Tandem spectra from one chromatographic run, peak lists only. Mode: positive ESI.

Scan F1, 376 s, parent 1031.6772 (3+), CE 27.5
309.2797 ... 100 | 310.2834 ... 15

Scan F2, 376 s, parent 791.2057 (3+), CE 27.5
177.1126 ... 11 | 283.1767 ... 3 | 307.2640 ... 32 | 308.2681 ... 5 | 309.2796 ... 100 | 310.2830 ... 20

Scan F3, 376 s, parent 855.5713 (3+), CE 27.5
177.1129 ... 11 | 184.0735 ... 5 | 239.1487 ... 4 | 283.1758 ... 5 | 283.2643 ... 6 | 307.2638 ... 5 | 309.2798 ... 100 | 310.2835 ... 19 | 311.2912 ... 4 | 331.1741 ... 3

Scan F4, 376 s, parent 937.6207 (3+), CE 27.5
221.1390 ... 4 | 283.2642 ... 6 | 309.2794 ... 100 | 310.2820 ... 15 | 311.2905 ... 4 | 327.2026 ... 4 | 879.5060 ... 3 | 1094.4890 ... 3 | 1315.5985 ... 4 | 1324.7705 ... 3 | 1925.3503 ... 4 | 2130.0532 ... 4

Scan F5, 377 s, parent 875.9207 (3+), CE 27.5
211.9831 ... 5 | 221.1416 ... 6 | 265.2534 ... 5 | 274.8366 ... 7 | 283.2641 ... 68 | 284.2665 ... 8 | 309.2799 ... 100 | 310.2836 ... 22 | 603.5747 ... 6 | 796.0286 ... 9 | 854.7628 ... 8

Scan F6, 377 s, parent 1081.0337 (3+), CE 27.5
309.2792 ... 100 | 310.2813 ... 21 | 336.6678 ... 11 | 411.9294 ... 13 | 509.2346 ... 15 | 1466.9719 ... 15 | 1885.3621 ... 18 | 2214.4529 ... 17

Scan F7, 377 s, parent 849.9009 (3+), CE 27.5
177.1130 ... 8 | 184.0737 ... 16 | 243.1225 ... 4 | 245.1400 ... 3 | 254.5262 ... 3 | 264.8681 ... 3 | 307.2647 ... 10 | 309.2793 ... 100 | 310.2834 ... 17 | 752.2576 ... 4 | 777.0525 ... 5 | 2198.2976 ... 5

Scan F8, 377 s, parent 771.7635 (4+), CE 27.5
248.0418 ... 5 | 260.6573 ... 6 | 283.2641 ... 20 | 307.2655 ... 19 | 309.2793 ... 100 | 310.2843 ... 20 | 795.3048 ... 8 | 1860.2217 ... 9 | 2180.4275 ... 9

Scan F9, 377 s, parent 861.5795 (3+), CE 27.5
177.1120 ... 11 | 202.2818 ... 7 | 261.7911 ... 8 | 283.2642 ... 66 | 309.2794 ... 100 | 310.2831 ... 21 | 329.3320 ... 9 | 349.1357 ... 9 | 584.5571 ... 10 | 732.1025 ... 12 | 869.0825 ... 9 | 962.6213 ... 11 | 1714.6217 ... 12

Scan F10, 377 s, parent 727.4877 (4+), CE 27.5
226.8039 ... 19 | 283.2624 ... 21 | 309.2787 ... 100 | 310.2834 ... 37 | 343.0258 ... 20 | 487.1795 ... 21 | 659.3189 ... 24 | 1236.6499 ... 26 | 1882.4869 ... 26 | 1982.6807 ... 28

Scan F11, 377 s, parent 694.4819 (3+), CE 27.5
146.9241 ... 12 | 184.0745 ... 15 | 184.8208 ... 15 | 202.6936 ... 17 | 281.2486 ... 71 | 283.2663 ... 18 | 307.2635 ... 22 | 309.2802 ... 100 | 319.5590 ... 20 | 331.5584 ... 17 | 340.5331 ... 19 | 419.0738 ... 21 | 539.8507 ... 21 | 636.4081 ... 23 | 669.9138 ... 22 | 974.5498 ... 25 | 1306.4448 ... 24

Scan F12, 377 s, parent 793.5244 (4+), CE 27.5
257.7883 ... 8 | 259.9060 ... 9 | 265.2514 ... 10 | 283.2643 ... 22 | 309.2799 ... 100 | 310.2828 ... 28 | 371.4131 ... 10 | 385.8782 ... 10 | 984.4493 ... 19 | 1014.6922 ... 14 | 1246.6823 ... 14 | 2026.6210 ... 15 | 2439.8323 ... 15 | 2632.2234 ... 17

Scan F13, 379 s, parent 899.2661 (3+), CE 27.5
283.1758 ... 3 | 309.2794 ... 100 | 310.2831 ... 15

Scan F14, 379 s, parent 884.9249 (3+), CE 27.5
239.1499 ... 3 | 283.2639 ... 3 | 309.2795 ... 100 | 310.2829 ... 17

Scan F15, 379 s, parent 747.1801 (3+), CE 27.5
175.0967 ... 4 | 177.1120 ... 11 | 261.6996 ... 3 | 283.2637 ... 5 | 307.2647 ... 29 | 308.2652 ... 5 | 309.2794 ... 100 | 310.2817 ... 18 | 349.4872 ... 3 | 452.1838 ... 4 | 564.4766 ... 8 | 1042.5640 ... 4 | 1132.3999 ... 5 | 1312.6836 ... 5 | 1782.6743 ... 5

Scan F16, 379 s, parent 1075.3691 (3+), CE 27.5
288.3773 ... 6 | 309.2793 ... 100 | 310.2840 ... 9 | 327.2044 ... 7 | 353.3742 ... 6 | 507.2466 ... 9 | 681.4791 ... 9 | 707.4879 ... 8 | 751.3470 ... 11 | 773.7461 ... 9 | 1390.3083 ... 8 | 1757.9344 ... 10 | 3175.7654 ... 10

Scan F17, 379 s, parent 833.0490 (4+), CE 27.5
309.2794 ... 100 | 310.2825 ... 24 | 311.2944 ... 8 | 334.9557 ... 5 | 335.6156 ... 4 | 636.9019 ... 7 | 1978.7759 ... 7

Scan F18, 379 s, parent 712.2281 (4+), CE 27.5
307.2640 ... 12 | 309.2799 ... 100 | 310.2838 ... 21 | 311.5665 ... 9 | 495.1459 ... 11 | 582.1319 ... 11 | 657.5205 ... 12 | 1034.6221 ... 14 | 1938.1073 ... 16

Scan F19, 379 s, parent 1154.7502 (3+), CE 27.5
309.2802 ... 100 | 563.2362 ... 52 | 579.2202 ... 81 | 627.1823 ... 40 | 779.2299 ... 49 | 1339.0988 ... 41 | 1575.4839 ... 50 | 2641.6975 ... 58 | 3154.2905 ... 47

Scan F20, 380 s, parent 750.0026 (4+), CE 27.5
224.4462 ... 19 | 263.2807 ... 18 | 265.1662 ... 18 | 283.2631 ... 46 | 309.2792 ... 100 | 310.2851 ... 23 | 344.4116 ... 19 | 348.9911 ... 18 | 458.2159 ... 19 | 568.3163 ... 26 | 1608.4471 ... 28

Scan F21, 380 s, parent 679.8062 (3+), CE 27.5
152.1196 ... 26 | 154.4480 ... 28 | 155.5881 ... 24 | 188.3740 ... 25 | 189.3428 ... 28 | 281.2482 ... 60 | 309.2796 ... 100 | 389.1133 ... 37 | 409.6179 ... 41 | 1483.6669 ... 54

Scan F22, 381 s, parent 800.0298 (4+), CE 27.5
239.1505 ... 3 | 283.1748 ... 4 | 287.1511 ... 3 | 307.2662 ... 4 | 309.2797 ... 100 | 310.2826 ... 19 | 311.2897 ... 4 | 617.4636 ... 4 | 1783.5706 ... 4

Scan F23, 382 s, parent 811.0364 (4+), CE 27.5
239.1498 ... 4 | 283.1753 ... 4 | 283.2640 ... 6 | 309.2798 ... 100 | 310.2835 ... 23

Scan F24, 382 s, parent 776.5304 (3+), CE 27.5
177.1127 ... 11 | 184.0739 ... 25 | 307.2638 ... 35 | 308.2679 ... 6 | 309.2796 ... 100 | 310.2831 ... 19

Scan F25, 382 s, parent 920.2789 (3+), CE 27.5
283.1753 ... 3 | 283.2642 ... 83 | 283.2929 ... 5 | 284.2688 ... 11 | 309.2795 ... 100 | 309.3143 ... 6 | 310.2831 ... 21 | 314.6458 ... 3 | 327.2032 ... 3 | 349.3774 ... 4 | 353.3074 ... 4 | 375.2063 ... 3 | 375.3198 ... 3 | 385.3278 ... 3 | 398.6373 ... 3 | 463.2578 ... 4 | 526.5998 ... 4 | 628.1399 ... 3 | 729.2963 ... 3 | 744.9211 ... 3

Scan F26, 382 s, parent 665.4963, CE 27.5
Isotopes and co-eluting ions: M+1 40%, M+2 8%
71.9244 ... 3 | 73.9438 ... 5 | 85.8986 ... 4 | 91.9491 ... 7 | 117.9589 ... 4 | 133.0870 ... 4 | 133.9153 ... 4 | 409.2558 ... 13 | 422.7149 ... 5 | 444.1104 ... 5 | 570.5859 ... 4 | 612.3159 ... 5 | 628.0367 ... 4 | 663.0402 ... 5 | 665.4977 ... 100

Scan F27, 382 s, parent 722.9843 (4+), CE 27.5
283.2642 ... 10 | 309.2796 ... 100 | 310.2840 ... 15 | 375.4611 ... 7 | 474.2764 ... 6 | 734.4960 ... 7 | 1022.0826 ... 9 | 2014.9058 ... 9

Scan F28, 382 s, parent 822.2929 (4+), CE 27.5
231.2093 ... 4 | 268.4827 ... 4 | 309.2795 ... 100 | 310.2831 ... 26 | 311.2933 ... 6 | 491.9448 ... 5 | 647.7330 ... 4 | 763.4872 ... 5 | 1347.1212 ... 5 | 3168.1755 ... 7

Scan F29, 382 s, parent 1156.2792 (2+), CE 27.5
162.1132 ... 12 | 232.1582 ... 12 | 272.0907 ... 15 | 305.2571 ... 17 | 307.2648 ... 23 | 309.2789 ... 100 | 310.2796 ... 25 | 329.5867 ... 18 | 381.3380 ... 17 | 1158.4548 ... 25 | 1472.3312 ... 28 | 1804.6178 ... 26 | 2124.7124 ... 24

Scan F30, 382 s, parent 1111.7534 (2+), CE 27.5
246.7648 ... 8 | 281.4019 ... 8 | 304.1646 ... 8 | 307.2643 ... 25 | 309.2797 ... 100 | 310.2836 ... 17 | 320.1993 ... 8 | 447.5438 ... 12 | 506.9448 ... 16 | 507.0063 ... 11 | 604.2455 ... 11 | 1456.9286 ... 12 | 1660.2596 ... 14

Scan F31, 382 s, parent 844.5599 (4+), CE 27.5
235.8546 ... 6 | 235.9133 ... 6 | 258.0168 ... 6 | 281.0018 ... 7 | 293.5031 ... 6 | 296.6492 ... 8 | 309.2793 ... 100 | 310.2832 ... 27 | 311.2963 ... 11 | 353.3044 ... 7 | 661.4874 ... 17 | 671.5750 ... 8 | 1482.5304 ... 11 | 1733.7971 ... 11

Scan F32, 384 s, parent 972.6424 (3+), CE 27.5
309.2797 ... 100 | 310.2833 ... 16

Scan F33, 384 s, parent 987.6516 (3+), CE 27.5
309.2796 ... 100 | 310.2827 ... 14

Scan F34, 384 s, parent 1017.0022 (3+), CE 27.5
309.2797 ... 100 | 310.2832 ... 17

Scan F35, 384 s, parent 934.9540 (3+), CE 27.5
239.1495 ... 5 | 283.2639 ... 83 | 283.2933 ... 5 | 284.0037 ... 3 | 284.2675 ... 12 | 307.2637 ... 14 | 309.2796 ... 100 | 310.2821 ... 21 | 371.2305 ... 3 | 628.3649 ... 3 | 656.9609 ... 4 | 680.8215 ... 4

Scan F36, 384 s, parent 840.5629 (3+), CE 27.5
177.1124 ... 11 | 184.0733 ... 8 | 283.1754 ... 4 | 283.2645 ... 5 | 287.1511 ... 5 | 307.2633 ... 3 | 309.2794 ... 100 | 310.2825 ... 12 | 331.1778 ... 4 | 373.2295 ... 4 | 381.1433 ... 3 | 547.6282 ... 3 | 583.0936 ... 3 | 1041.8506 ... 4

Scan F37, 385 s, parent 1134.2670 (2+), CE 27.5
180.8156 ... 8 | 182.1764 ... 11 | 187.9612 ... 7 | 196.6215 ... 8 | 209.4200 ... 9 | 217.0406 ... 9 | 307.2646 ... 30 | 309.2794 ... 100 | 310.2812 ... 16

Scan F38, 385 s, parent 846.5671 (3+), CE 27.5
177.1125 ... 13 | 184.0741 ... 14 | 191.7653 ... 8 | 216.3015 ... 8 | 270.5638 ... 9 | 283.2631 ... 60 | 309.2795 ... 100 | 310.2817 ... 14 | 408.5496 ... 10 | 663.5014 ... 26 | 787.4877 ... 10

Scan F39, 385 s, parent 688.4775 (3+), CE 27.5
184.0736 ... 83 | 193.4865 ... 24 | 223.0638 ... 35 | 235.0729 ... 31 | 248.3759 ... 27 | 299.0624 ... 58 | 301.0616 ... 42 | 309.2801 ... 100 | 355.0726 ... 63 | 357.0701 ... 74 | 542.8621 ... 41 | 620.4288 ... 59 | 729.1396 ... 44 | 754.8262 ... 46 | 1020.4150 ... 38

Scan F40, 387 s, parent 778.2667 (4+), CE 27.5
265.2523 ... 3 | 283.1726 ... 3 | 307.2661 ... 5 | 308.2648 ... 3 | 309.2797 ... 100 | 310.2826 ... 19 | 435.2164 ... 3 | 503.3152 ... 3 | 1125.2092 ... 3 | 2350.4949 ... 4

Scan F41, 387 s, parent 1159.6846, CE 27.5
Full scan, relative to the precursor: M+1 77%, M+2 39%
91.9510 ... 31 | 101.8675 ... 8 | 104.1128 ... 7 | 109.9094 ... 7 | 309.2798 ... 9 | 513.3665 ... 8 | 600.5577 ... 8 | 1056.6042 ... 9 | 1159.6915 ... 100

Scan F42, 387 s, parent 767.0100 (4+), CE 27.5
221.1384 ... 4 | 287.1490 ... 4 | 309.2795 ... 100 | 310.2816 ... 17 | 315.0568 ... 3 | 397.6702 ... 3 | 399.1606 ... 3 | 416.5240 ... 3 | 430.8057 ... 3 | 581.9048 ... 4 | 1340.8190 ... 4 | 2055.7351 ... 5

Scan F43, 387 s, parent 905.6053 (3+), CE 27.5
239.1501 ... 4 | 251.7930 ... 3 | 283.2641 ... 70 | 284.2678 ... 8 | 307.2631 ... 4 | 309.2794 ... 100 | 310.2830 ... 18 | 762.0388 ... 4 | 1303.8431 ... 5

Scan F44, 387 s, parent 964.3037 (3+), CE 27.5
221.2103 ... 3 | 249.2332 ... 4 | 266.8845 ... 3 | 283.1779 ... 6 | 283.2637 ... 73 | 283.2924 ... 4 | 284.2690 ... 11 | 309.2796 ... 100 | 310.2839 ... 21 | 327.2041 ... 4 | 331.1805 ... 5 | 475.9940 ... 5 | 530.2006 ... 5 | 594.6741 ... 5 | 777.3550 ... 4 | 920.6334 ... 5 | 1704.6223 ... 6

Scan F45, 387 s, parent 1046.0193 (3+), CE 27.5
306.3951 ... 4 | 307.2632 ... 15 | 308.2703 ... 4 | 309.2796 ... 100 | 310.2841 ... 17 | 327.2023 ... 4 | 398.8373 ... 4 | 1447.9584 ... 5 | 1450.6841 ... 5 | 1609.7335 ... 5 | 2646.5212 ... 7 | 3051.8137 ... 5

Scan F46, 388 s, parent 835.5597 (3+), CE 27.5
175.0982 ... 4 | 177.1121 ... 7 | 177.7466 ... 3 | 187.1609 ... 4 | 213.0721 ... 4 | 246.5007 ... 4 | 283.1762 ... 4 | 287.1502 ... 5 | 307.2631 ... 5 | 309.2792 ... 100 | 310.2833 ... 25 | 317.4199 ... 4 | 320.6180 ... 4 | 793.6891 ... 5

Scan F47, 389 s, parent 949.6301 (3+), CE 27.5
251.8198 ... 3 | 283.1767 ... 6 | 283.2643 ... 63 | 284.2668 ... 11 | 307.2650 ... 7 | 309.2797 ... 100 | 310.2838 ... 18 | 404.3550 ... 4 | 421.6837 ... 4 | 594.4188 ... 5 | 1354.8065 ... 6

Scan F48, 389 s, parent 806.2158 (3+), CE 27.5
177.1132 ... 7 | 184.0740 ... 28 | 185.0779 ... 4 | 202.7082 ... 4 | 206.5058 ... 4 | 307.2661 ... 15 | 309.2799 ... 100 | 310.2838 ... 15 | 460.2978 ... 5 | 481.2392 ... 5 | 481.9446 ... 5 | 494.7047 ... 5 | 504.6608 ... 5 | 659.4688 ... 6 | 1756.2297 ... 7

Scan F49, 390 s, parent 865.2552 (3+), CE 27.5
283.1754 ... 4 | 309.2796 ... 100 | 310.2830 ... 21

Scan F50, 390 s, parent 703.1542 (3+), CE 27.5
145.1570 ... 5 | 177.1125 ... 12 | 184.0741 ... 9 | 244.2178 ... 6 | 259.5245 ... 7 | 283.1806 ... 8 | 283.2642 ... 12 | 307.2647 ... 39 | 309.2802 ... 100 | 310.2845 ... 19 | 339.9140 ... 7 | 416.5783 ... 8 | 493.0810 ... 8 | 546.4527 ... 8

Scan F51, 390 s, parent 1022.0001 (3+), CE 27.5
214.0723 ... 6 | 259.7503 ... 8 | 309.2798 ... 100 | 310.2835 ... 16 | 327.2020 ... 11 | 382.3215 ... 8 | 420.8720 ... 9 | 467.2403 ... 10 | 643.4675 ... 10

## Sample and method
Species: Mus musculus
Mass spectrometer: Thermo Q Exactive Orbitrap
Treatment: vehicle
Medium: control diet
Material: blood plasma
This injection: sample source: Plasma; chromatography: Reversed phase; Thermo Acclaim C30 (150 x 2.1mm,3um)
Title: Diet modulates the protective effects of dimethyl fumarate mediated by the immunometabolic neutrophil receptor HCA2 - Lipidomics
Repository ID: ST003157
